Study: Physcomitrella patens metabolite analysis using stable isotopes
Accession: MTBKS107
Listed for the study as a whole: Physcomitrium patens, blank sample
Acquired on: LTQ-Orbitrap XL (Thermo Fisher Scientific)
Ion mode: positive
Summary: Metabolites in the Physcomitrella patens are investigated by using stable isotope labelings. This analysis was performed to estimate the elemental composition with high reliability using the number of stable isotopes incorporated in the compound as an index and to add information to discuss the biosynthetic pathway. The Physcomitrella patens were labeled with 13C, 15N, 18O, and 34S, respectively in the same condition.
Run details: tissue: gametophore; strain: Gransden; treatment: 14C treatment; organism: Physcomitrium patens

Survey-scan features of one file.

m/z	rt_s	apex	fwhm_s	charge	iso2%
362.226	1381	1.4e5	9	-	-
367.252	1382	6.5e5	9	-	-
667.261	1382	4.8e5	11	1	34
235.180	1382	4.2e5	23	-	-
368.255	1382	3.2e5	9	-	-
722.303	1382	2.0e5	8	-	-
724.310	1382	1.8e5	8	-	-
725.314	1382	1.7e5	8	-	-
369.258	1382	1.5e5	8	-	-
396.137	1384	1.5e5	9	-	-
395.134	1384	1.5e5	9	-	-
654.276	1385	8.9e5	9	1	41
538.285	1387	1.6e5	8	-	-
536.278	1387	1.6e5	8	-	-
555.292	1389	3.6e5	11	-	-
556.296	1389	3.5e5	10	-	-
554.289	1389	3.2e5	10	-	-
557.299	1389	2.5e5	10	1	-
553.286	1389	2.1e5	11	-	-
537.282	1389	1.7e5	8	-	-
379.233	1390	9.4e5	8	-	-
438.233	1390	7.7e5	7	-	-
439.237	1390	7.4e5	7	-	-
786.347	1390	5.4e5	7	-	-
787.350	1390	5.0e5	7	1	32
380.237	1390	4.7e5	8	-	-
440.240	1390	3.8e5	7	1	-
375.165	1390	3.1e5	10	-	-
785.344	1390	3.0e5	7	-	-
541.265	1390	2.8e5	8	-	-
803.374	1390	2.6e5	8	-	-
381.240	1390	2.5e5	8	-	-
804.377	1390	2.4e5	7	1	38
542.268	1390	2.3e5	10	-	-
398.192	1390	1.9e5	10	-	-
127.112	1390	1.8e5	12	-	-
357.154	1390	1.6e5	8	-	-
523.254	1390	1.6e5	10	-	-
358.158	1390	1.5e5	8	-	-
802.370	1390	1.5e5	7	-	-
765.363	1394	6.5e5	9	-	-
766.367	1394	6.1e5	9	1	44
764.360	1394	6.0e5	9	-	-
763.357	1394	4.6e5	9	-	-
183.180	1394	2.2e5	13	-	-
762.354	1394	2.1e5	9	-	-
428.359	1395	7.7e5	9	1	-
101.107	1395	3.0e5	11	-	-
184.183	1395	3.0e5	11	-	-
183.189	1397	6.0e5	13	-	-
1124.080	1397	2.5e5	11	1	37
609.256	1397	1.9e5	9	1	-
183.176	1397	1.8e5	11	-	-
225.148	1397	1.8e5	11	-	-
183.195	1397	1.7e5	13	-	-
379.188	1399	5.9e5	9	-	-
183.190	1399	3.8e5	11	-	-
380.191	1399	2.5e5	11	1	-
249.061	1399	2.1e5	13	-	-
1123.879	1399	2.1e5	17	1	-
232.053	1399	2.1e5	11	-	-
413.221	1399	2.1e5	9	-	-
791.383	1399	1.9e5	7	-	-
129.127	1399	1.7e5	9	-	-
183.178	1399	1.7e5	13	-	-
250.064	1399	1.6e5	11	-	-
1199.520	1399	1.6e5	7	1	-
790.381	1399	1.4e5	7	-	-
1118.476	1401	8.9e5	11	-	-
1118.677	1401	8.9e5	12	-	-
1118.075	1401	5.7e5	11	-	-
322.221	1401	3.6e5	8	-	-
321.217	1401	3.4e5	8	-	-
323.224	1401	2.8e5	8	-	-
405.185	1401	2.5e5	9	-	-
1117.473	1401	2.4e5	11	-	-
1198.918	1401	2.0e5	12	1	47
1198.317	1401	1.9e5	6	1	57
324.228	1401	1.7e5	8	-	-
404.182	1401	1.6e5	11	-	-
407.192	1401	1.5e5	9	-	-
1206.916	1401	1.5e5	8	-	-
1123.294	1403	7.2e5	12	-	-
1118.276	1403	7.0e5	11	-	-
416.164	1403	5.6e5	11	-	-
1117.673	1403	4.8e5	11	-	-
417.167	1403	4.8e5	9	-	-
415.160	1403	4.3e5	11	-	-
1117.875	1403	4.2e5	11	-	-
434.174	1403	3.4e5	9	-	-
451.201	1403	3.4e5	9	-	-
452.204	1403	2.9e5	7	-	-
418.170	1403	2.7e5	11	-	-
143.118	1403	2.6e5	9	-	-
435.178	1403	2.5e5	11	-	-
450.197	1403	2.5e5	9	-	-
1117.273	1403	2.5e5	11	-	-
433.171	1403	2.2e5	12	-	-
406.189	1403	2.1e5	9	-	-
1115.464	1403	1.9e5	10	1	-
1115.065	1403	1.8e5	5	1	82
453.208	1403	1.8e5	7	-	-
1115.265	1403	1.7e5	9	1	-
419.174	1403	1.7e5	8	-	-
621.256	1405	6.0e5	10	-	-
1123.494	1405	4.7e5	10	-	-
622.259	1405	4.3e5	10	-	-
1123.678	1405	3.7e5	17	-	-
623.263	1405	3.0e5	10	-	-
624.266	1405	2.6e5	10	-	-
440.213	1405	2.2e5	25	-	-
625.270	1405	1.9e5	10	1	-
1123.094	1406	7.6e5	10	1	-
1104.870	1406	3.6e5	8	1	59
1105.471	1406	3.6e5	8	1	-
1105.070	1406	3.3e5	8	1	82
1105.271	1406	3.0e5	10	1	57
1123.477	1406	3.0e5	12	-	-
1104.469	1406	3.0e5	11	-	-
406.179	1406	2.7e5	36	-	-
1104.067	1406	2.6e5	8	-	-
1104.269	1406	2.5e5	8	-	-
127.112	1406	2.2e5	9	-	-
1103.667	1406	2.1e5	8	-	-
319.644	1408	5.2e5	8	-	-
320.146	1408	4.1e5	8	2	-
617.261	1408	3.8e5	8	1	29
1104.669	1408	3.2e5	8	1	66
492.317	1408	2.7e5	8	-	-
635.293	1408	2.6e5	13	1	35
493.320	1408	1.9e5	6	1	-
456.195	1408	1.9e5	8	-	-
459.214	1409	3.1e5	9	-	-
1270.539	1409	3.0e5	6	1	63
1044.475	1409	3.0e5	8	1	73
460.217	1409	2.7e5	9	1	-
1269.536	1409	2.0e5	6	-	-
158.818	1409	1.9e5	8	-	-
1111.487	1409	1.8e5	6	1	97
457.198	1409	1.6e5	13	-	-
1043.471	1409	1.4e5	8	-	-
458.210	1411	5.3e5	9	-	-
457.207	1411	4.4e5	8	-	-
182.185	1411	3.3e5	8	-	-
635.239	1411	2.5e5	6	1	-
637.252	1412	2.9e5	11	1	-
441.216	1412	1.9e5	11	-	-
441.197	1412	1.7e5	8	-	-
426.369	1414	9.2e5	8	1	-
182.196	1414	3.2e5	8	-	-
405.176	1414	3.0e5	38	-	-
326.137	1414	2.4e5	6	-	-
182.201	1414	1.8e5	8	-	-
182.179	1414	1.7e5	8	-	-
442.200	1414	1.6e5	9	-	-
182.194	1416	7.2e5	8	-	-
435.199	1416	4.0e5	8	-	-
436.202	1416	4.0e5	6	-	-
434.196	1416	2.2e5	9	-	-
437.206	1416	2.2e5	8	-	-
182.203	1416	1.7e5	8	-	-
355.179	1419	3.6e5	8	-	-
354.176	1419	2.7e5	8	-	-
537.282	1419	2.0e5	8	-	-
356.183	1419	1.8e5	8	-	-
467.195	1419	1.7e5	8	-	-
536.278	1419	1.5e5	8	-	-
538.285	1420	1.7e5	9	-	-
493.239	1424	9.5e5	8	-	-
209.145	1424	9.2e5	8	-	-
226.152	1424	8.7e5	8	-	-
477.216	1424	8.2e5	8	-	-
494.242	1424	5.5e5	8	-	-
210.148	1424	4.9e5	9	-	-
478.219	1424	4.6e5	8	1	24
227.155	1424	4.1e5	8	-	-
179.143	1424	3.9e5	8	-	-
456.195	1424	3.8e5	8	-	-
455.191	1424	3.5e5	9	-	-
495.245	1424	3.3e5	6	1	27
457.198	1424	3.2e5	9	-	-
231.050	1424	2.7e5	16	-	-
228.159	1424	2.5e5	8	-	-
211.151	1424	2.2e5	8	-	-
437.181	1424	1.9e5	8	-	-
232.053	1424	1.8e5	16	-	-
458.201	1424	1.8e5	9	-	-
518.260	1424	1.7e5	8	-	-
519.263	1424	1.7e5	8	-	-
180.146	1424	1.6e5	11	-	-
520.267	1424	1.4e5	9	-	-
1109.473	1425	6.5e5	9	1	87
1108.470	1425	5.5e5	9	-	-
411.214	1425	5.0e5	28	1	-
1107.467	1425	3.5e5	9	-	-
883.408	1425	3.0e5	9	1	57
882.405	1427	2.2e5	9	-	-
410.210	1428	1.0e6	28	-	-
409.207	1428	1.0e6	28	-	-
430.244	1428	9.8e5	8	1	-
392.200	1428	9.1e5	14	-	-
393.203	1428	4.9e5	14	1	15
318.139	1428	4.8e5	9	2	-
1044.475	1428	2.8e5	9	1	79
1043.472	1428	1.4e5	9	-	-
426.234	1430	5.1e5	14	-	-
427.237	1430	4.5e5	26	-	-
635.289	1430	3.7e5	19	1	39
635.254	1430	2.9e5	23	1	-
155.107	1430	2.7e5	17	-	-
428.240	1430	2.5e5	17	1	-
432.178	1430	2.3e5	8	-	-
862.345	1430	1.6e5	6	-	-
217.147	1430	1.5e5	17	-	-
217.191	1431	6.3e5	17	1	-
438.181	1431	2.6e5	15	-	-
437.175	1431	2.5e5	6	-	-
432.679	1431	2.4e5	8	2	-
436.172	1431	2.4e5	9	-	-
431.676	1431	2.0e5	8	-	-
635.246	1431	1.7e5	25	-	-
241.204	1433	5.9e5	8	2	-
374.145	1433	5.2e5	9	-	-
375.148	1433	4.4e5	9	-	-
235.180	1433	4.3e5	30	-	-
1272.545	1433	3.6e5	23	1	-
496.697	1433	2.7e5	8	2	-
994.393	1433	2.3e5	8	1	72
376.151	1433	2.2e5	9	1	-
993.389	1433	2.0e5	9	-	-
452.213	1433	1.9e5	11	-	-
499.205	1433	1.8e5	6	2	-
453.216	1433	1.8e5	9	-	-
992.386	1433	1.8e5	9	-	-
418.179	1433	1.6e5	9	-	-
511.292	1433	1.5e5	6	1	-
991.382	1433	1.4e5	8	-	-
652.297	1434	4.6e5	23	1	51
1269.536	1434	2.5e5	21	1	-
1276.559	1434	2.4e5	20	1	53
655.307	1434	2.1e5	23	-	-
656.311	1434	1.8e5	23	-	-
549.193	1436	3.1e5	8	-	-
548.189	1436	3.0e5	9	-	-
550.196	1436	2.2e5	8	1	-
547.186	1436	1.8e5	6	-	-
1271.542	1437	3.2e5	21	-	-
1274.552	1439	3.5e5	23	1	-
680.329	1440	1.9e5	23	-	-
395.191	1442	4.0e5	12	-	-
396.194	1442	3.5e5	11	-	-
681.332	1442	1.6e5	20	1	64
397.198	1444	1.8e5	11	1	-
377.180	1444	1.7e5	14	-	-
378.184	1444	1.6e5	9	-	-
653.245	1444	1.5e5	11	1	36
1123.276	1445	1.9e5	9	-	-
1123.477	1447	1.8e5	17	1	-
637.251	1447	1.7e5	12	-	-
388.160	1448	9.8e5	9	-	-
390.166	1448	8.5e5	9	-	-
391.170	1448	4.8e5	8	1	19
378.177	1448	4.2e5	8	-	-
379.180	1448	3.4e5	8	-	-
377.173	1448	2.9e5	8	-	-
336.115	1448	2.1e5	9	-	-
380.183	1448	2.0e5	6	-	-
335.112	1448	2.0e5	8	-	-
504.205	1448	1.8e5	9	-	-
337.119	1448	1.6e5	8	-	-
504.707	1450	2.0e5	9	2	-
503.704	1450	1.6e5	12	-	-
655.279	1451	2.8e5	24	1	33
418.179	1453	2.6e5	10	-	-
417.175	1453	2.2e5	10	-	-
419.182	1453	2.2e5	8	-	-
453.248	1456	1.8e5	8	-	-
454.252	1456	1.5e5	7	-	-
1119.278	1458	8.6e5	13	1	57
1119.679	1458	8.5e5	12	1	45
1119.478	1458	8.0e5	13	1	62
1119.077	1458	7.3e5	12	1	80
1118.275	1458	4.7e5	8	-	-
1118.475	1458	4.3e5	12	-	-
498.255	1458	2.1e5	12	-	-
1117.271	1458	1.7e5	10	-	-
481.228	1458	1.7e5	8	-	-
1118.877	1459	7.2e5	10	1	87
1118.676	1459	5.3e5	12	-	-
1118.074	1459	4.7e5	8	-	-
1117.873	1459	3.2e5	12	-	-
1117.673	1459	2.4e5	10	-	-
495.255	1459	1.8e5	8	-	-
494.251	1459	1.7e5	8	-	-
1105.472	1459	1.5e5	10	1	42
496.258	1459	1.5e5	8	-	-
1105.873	1461	1.6e5	15	1	-
1105.071	1461	1.6e5	15	1	47
431.676	1461	1.6e5	8	-	-
432.177	1461	1.5e5	8	2	-
1106.275	1461	1.5e5	7	1	-
1104.670	1461	1.5e5	10	1	57
654.276	1463	3.5e5	26	-	-
426.212	1463	2.0e5	8	-	-
427.216	1463	1.8e5	8	-	-
617.261	1464	3.5e5	10	1	-
649.251	1464	2.5e5	12	1	-
1087.463	1464	1.5e5	8	1	60
902.378	1466	6.8e5	8	-	-
903.381	1466	6.5e5	8	1	51
901.374	1466	5.1e5	8	-	-
900.371	1466	3.4e5	8	-	-
577.266	1466	2.8e5	9	1	-
554.289	1468	1.5e5	9	-	-
202.144	1469	1.8e5	10	-	-
555.292	1469	1.6e5	9	-	-
461.238	1474	7.3e5	9	-	-
462.242	1474	6.1e5	8	-	-
463.245	1474	3.4e5	9	-	-
464.248	1474	2.3e5	8	-	-
635.250	1477	1.6e5	21	1	-
565.315	1479	2.2e5	12	-	-
563.309	1480	3.7e5	12	-	-
564.312	1480	3.1e5	12	-	-
562.305	1480	3.0e5	12	-	-
561.302	1480	1.9e5	11	-	-
319.143	1482	5.0e5	17	-	-
319.644	1482	4.6e5	17	-	-
320.146	1482	3.4e5	18	-	-
226.116	1482	1.5e5	8	-	-
566.319	1482	1.5e5	12	-	-
571.087	1483	2.8e5	11	-	-
405.195	1483	2.7e5	8	-	-
406.198	1483	2.3e5	8	-	-
572.091	1483	2.1e5	11	1	-
404.192	1483	2.0e5	8	-	-
407.202	1483	1.5e5	8	-	-
644.301	1485	5.8e5	23	-	-
235.180	1485	4.1e5	28	-	-
320.648	1485	2.5e5	18	2	-
637.252	1485	2.1e5	9	-	-
638.255	1485	1.5e5	11	-	-
591.245	1485	1.5e5	9	-	-
430.235	1488	4.2e5	8	-	-
428.228	1488	3.6e5	8	-	-
429.231	1488	3.6e5	9	-	-
431.238	1488	2.6e5	8	-	-
607.240	1488	1.5e5	11	1	-
422.670	1490	2.3e5	9	2	-
845.337	1490	2.0e5	9	1	54
844.334	1490	1.9e5	9	-	-
423.674	1490	1.8e5	8	2	-
310.111	1491	9.6e5	9	-	-
311.115	1491	6.1e5	8	-	-
652.298	1491	3.9e5	23	-	-
653.301	1491	3.0e5	23	-	-
655.308	1491	2.6e5	20	-	-
654.304	1491	2.5e5	23	-	-
617.261	1491	2.5e5	22	1	-
656.311	1491	1.8e5	15	1	50
309.108	1493	9.4e5	9	-	-
945.379	1493	2.9e5	9	-	-
312.118	1493	2.8e5	9	-	-
946.383	1493	2.8e5	9	1	77
944.376	1493	2.6e5	9	-	-
943.373	1493	1.6e5	9	-	-
1270.539	1494	6.9e5	17	1	-
635.294	1494	2.6e5	12	-	-
635.252	1494	2.3e5	14	-	-
636.297	1494	1.9e5	11	1	-
635.242	1494	1.9e5	14	-	-
313.147	1494	1.6e5	9	-	-
636.245	1494	1.5e5	9	-	-
637.303	1494	1.4e5	11	-	-
1269.536	1496	4.8e5	17	-	-
645.305	1496	2.7e5	21	-	-
680.329	1496	2.3e5	22	-	-
681.333	1496	1.8e5	22	-	-
713.312	1496	1.6e5	19	1	58
637.251	1497	2.1e5	11	1	43
712.309	1497	1.6e5	21	-	-
682.336	1497	1.5e5	23	-	-
711.306	1497	1.5e5	21	-	-
621.256	1502	5.8e5	22	-	-
622.259	1502	4.3e5	21	-	-
623.263	1502	2.8e5	16	-	-
367.139	1502	2.5e5	9	-	-
368.142	1502	2.2e5	9	-	-
624.266	1502	2.2e5	13	1	-
422.670	1503	8.2e5	8	-	-
423.172	1503	7.8e5	8	2	-
845.337	1503	4.6e5	6	1	55
844.334	1503	4.0e5	8	-	-
821.351	1503	1.6e5	11	1	46
420.195	1507	1.7e5	19	-	-
419.191	1507	1.6e5	21	-	-
734.331	1514	6.5e5	8	-	-
735.334	1514	6.0e5	8	-	-
733.328	1514	5.6e5	8	-	-
736.337	1514	5.1e5	8	-	-
